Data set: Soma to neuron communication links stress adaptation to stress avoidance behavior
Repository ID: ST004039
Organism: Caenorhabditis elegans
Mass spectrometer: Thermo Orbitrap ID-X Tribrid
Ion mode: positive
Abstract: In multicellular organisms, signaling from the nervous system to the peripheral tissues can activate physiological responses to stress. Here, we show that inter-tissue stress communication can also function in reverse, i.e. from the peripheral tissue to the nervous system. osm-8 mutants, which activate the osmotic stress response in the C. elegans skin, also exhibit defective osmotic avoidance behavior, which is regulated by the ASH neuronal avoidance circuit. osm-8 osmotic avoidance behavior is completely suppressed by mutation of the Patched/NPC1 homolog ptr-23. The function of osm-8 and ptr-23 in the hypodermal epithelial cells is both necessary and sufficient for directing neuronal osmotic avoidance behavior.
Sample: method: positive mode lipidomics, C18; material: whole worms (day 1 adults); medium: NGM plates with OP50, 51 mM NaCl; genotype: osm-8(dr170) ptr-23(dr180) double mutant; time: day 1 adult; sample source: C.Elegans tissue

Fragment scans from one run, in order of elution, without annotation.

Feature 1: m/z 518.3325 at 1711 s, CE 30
88.1119 100
166.9253 65
173.2109 64
447.0110 77

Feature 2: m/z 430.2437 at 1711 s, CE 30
87.7821 27
88.1122 100
103.8365 27

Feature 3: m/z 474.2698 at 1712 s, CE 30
88.1120 100
169.0864 47
179.1892 36
206.2087 39
234.8524 37
321.8667 40
383.8307 41

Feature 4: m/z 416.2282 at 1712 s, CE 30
88.1121 100
89.0054 41
102.1275 46
172.1073 41
256.0362 42

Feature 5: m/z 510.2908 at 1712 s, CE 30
68.5014 98
99.6631 100
315.7182 94

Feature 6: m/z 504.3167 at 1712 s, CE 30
59.0602 67
88.1119 100
99.0437 75
169.8212 49
175.0477 53
211.0616 51
228.8197 50
490.5100 57

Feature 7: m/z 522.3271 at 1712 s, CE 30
75.9733 50
88.1121 100
99.0441 71
115.0746 67
512.4120 54

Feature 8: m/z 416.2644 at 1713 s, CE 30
55.9097 57
88.1123 94
92.1217 66
123.0800 100

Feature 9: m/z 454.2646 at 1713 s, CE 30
81.1155 95
88.1116 100
97.8571 89
196.9789 99

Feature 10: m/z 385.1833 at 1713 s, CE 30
97.0646 98
109.0644 100
123.0420 100
151.4801 69

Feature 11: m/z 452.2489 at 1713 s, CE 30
60.9302 84
97.0644 100
147.1182 88
193.0531 83
224.1710 84
345.2823 84
363.6519 77

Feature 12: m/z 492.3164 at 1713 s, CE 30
74.0965 99
88.1124 75
97.0644 100
99.0440 68
123.0805 68
159.8474 73
324.9328 63
339.9948 76
414.1221 66

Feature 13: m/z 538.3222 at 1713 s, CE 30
65.9333 87
175.1999 96
249.0540 100
252.9350 90

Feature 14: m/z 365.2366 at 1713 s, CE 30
72.0004 95
72.7464 100
84.2411 86

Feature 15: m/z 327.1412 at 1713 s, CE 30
78.9566 91
154.9567 87
205.7740 100

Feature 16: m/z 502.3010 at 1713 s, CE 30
81.0672 50
88.1117 100
97.0649 49
101.8561 52

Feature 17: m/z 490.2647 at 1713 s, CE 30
59.0604 70
62.9955 37
88.1122 100
97.0647 58
190.0448 38
219.8914 36

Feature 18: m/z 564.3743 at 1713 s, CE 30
88.1123 100
97.0646 52
99.0438 45
113.9057 36
123.0806 49
169.1911 46
269.2692 38

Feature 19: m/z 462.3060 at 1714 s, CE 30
67.0138 42
88.1121 90
99.0439 100
102.1277 60
156.1999 45
274.9868 59
323.8871 46

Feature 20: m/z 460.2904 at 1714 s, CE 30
74.0961 68
88.1123 100
119.0853 75
123.0416 55
321.9364 42
369.8223 36

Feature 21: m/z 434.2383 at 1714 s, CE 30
59.8893 49
74.0965 66
88.1122 100
154.8570 51
332.1583 46

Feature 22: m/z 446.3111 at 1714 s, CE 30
74.0963 36
85.3315 29
88.1121 100
102.1276 40

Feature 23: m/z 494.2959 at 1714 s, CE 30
53.2723 87
100.4331 79
202.1031 100
358.1365 82
414.6200 78

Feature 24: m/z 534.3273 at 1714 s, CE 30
59.0604 100
69.9188 76
97.0645 72
183.9046 69
207.7836 70
314.1239 70

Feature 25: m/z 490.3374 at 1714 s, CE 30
59.0605 63
77.0546 30
88.1121 100
104.9092 32
114.9204 32
169.0592 31
424.4183 34
430.4512 30

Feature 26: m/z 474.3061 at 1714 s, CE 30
88.1120 100
161.9725 38
274.8661 42
290.0870 44

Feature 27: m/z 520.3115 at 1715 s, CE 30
59.0606 100
88.1122 89
101.0596 79
102.1278 60
258.8177 71
490.0516 72

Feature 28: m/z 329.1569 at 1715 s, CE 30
123.0412 70
134.2947 75
212.6533 65
255.1200 100
270.1791 71

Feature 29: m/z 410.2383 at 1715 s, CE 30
59.9210 65
88.1121 88
97.0643 83
177.1883 100
208.2128 75
280.3294 72

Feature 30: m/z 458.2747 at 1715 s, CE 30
88.1118 100
104.9922 60
123.0785 44
217.9897 42
258.7206 50
372.7631 51
428.8273 46

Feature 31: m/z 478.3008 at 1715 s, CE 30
88.1115 58
97.0643 100
99.0441 64
248.9511 59

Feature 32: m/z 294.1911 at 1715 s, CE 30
66.8519 100
109.2109 87
121.0609 98
133.3781 85

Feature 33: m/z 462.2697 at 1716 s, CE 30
82.0205 59
88.1118 100
111.0803 55
123.0796 51
139.1125 52
162.9938 58
326.2803 48

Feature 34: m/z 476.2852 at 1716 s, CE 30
59.0602 64
88.1118 100
103.1034 45
111.0810 52
113.0599 78
456.1882 49

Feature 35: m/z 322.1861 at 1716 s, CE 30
67.9078 71
87.0436 87
99.0439 100
125.9912 81
205.1967 82
318.3338 82

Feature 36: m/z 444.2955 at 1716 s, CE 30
88.1119 100
201.0737 48
344.3704 53
351.0453 42

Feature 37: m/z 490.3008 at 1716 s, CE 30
88.1121 100
97.0645 37
99.0445 44
119.9260 38

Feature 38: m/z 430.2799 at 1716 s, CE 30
54.0677 33
88.1120 100
102.1274 39
102.9627 36
123.0805 38
368.1971 32

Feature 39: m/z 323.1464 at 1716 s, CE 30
50.3346 63
157.4607 64
171.4293 62
221.5257 69
323.1480 100

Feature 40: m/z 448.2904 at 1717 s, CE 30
57.9752 17
88.1118 100
97.0644 27
99.0441 39

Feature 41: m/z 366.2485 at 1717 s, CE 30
51.1469 96
61.9149 99
222.9131 100
229.5944 89
234.4345 93

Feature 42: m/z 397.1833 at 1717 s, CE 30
53.6011 70
63.2733 83
64.3938 88
85.5820 69
93.1652 65
104.7674 75
108.3716 71
209.0800 100
251.9209 65
327.6131 80

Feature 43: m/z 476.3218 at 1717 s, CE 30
59.0604 100
74.0961 73
88.1121 73
189.2314 62
237.0627 58
473.1144 54

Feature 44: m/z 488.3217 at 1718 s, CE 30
88.0262 43
88.1119 100
126.8831 47
166.9332 49

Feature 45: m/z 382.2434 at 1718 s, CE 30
54.4675 71
61.6315 80
77.9723 79
123.0804 100
158.6254 86
174.7735 90
214.3994 78

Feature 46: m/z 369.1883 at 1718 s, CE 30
51.0984 96
57.1536 69
58.8598 83
98.5950 83
101.8776 70
103.3681 67
135.4730 78
203.9515 67
369.1903 100

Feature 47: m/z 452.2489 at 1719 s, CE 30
58.0505 86
137.8804 91
299.9440 100

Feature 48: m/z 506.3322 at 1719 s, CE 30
88.1118 100
88.9125 24
132.8864 28
242.7453 26
262.0172 31

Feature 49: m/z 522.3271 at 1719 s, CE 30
88.1122 100
99.0440 70
115.0748 62
120.9722 58

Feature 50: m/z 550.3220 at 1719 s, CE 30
59.0604 100
60.9586 98
92.8789 85
139.9367 82

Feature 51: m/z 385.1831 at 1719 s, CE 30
59.9499 60
88.1120 100
97.0653 75
123.0415 84
123.0807 82
137.0578 73
163.9538 65
180.1196 69
199.1567 56
281.1079 79
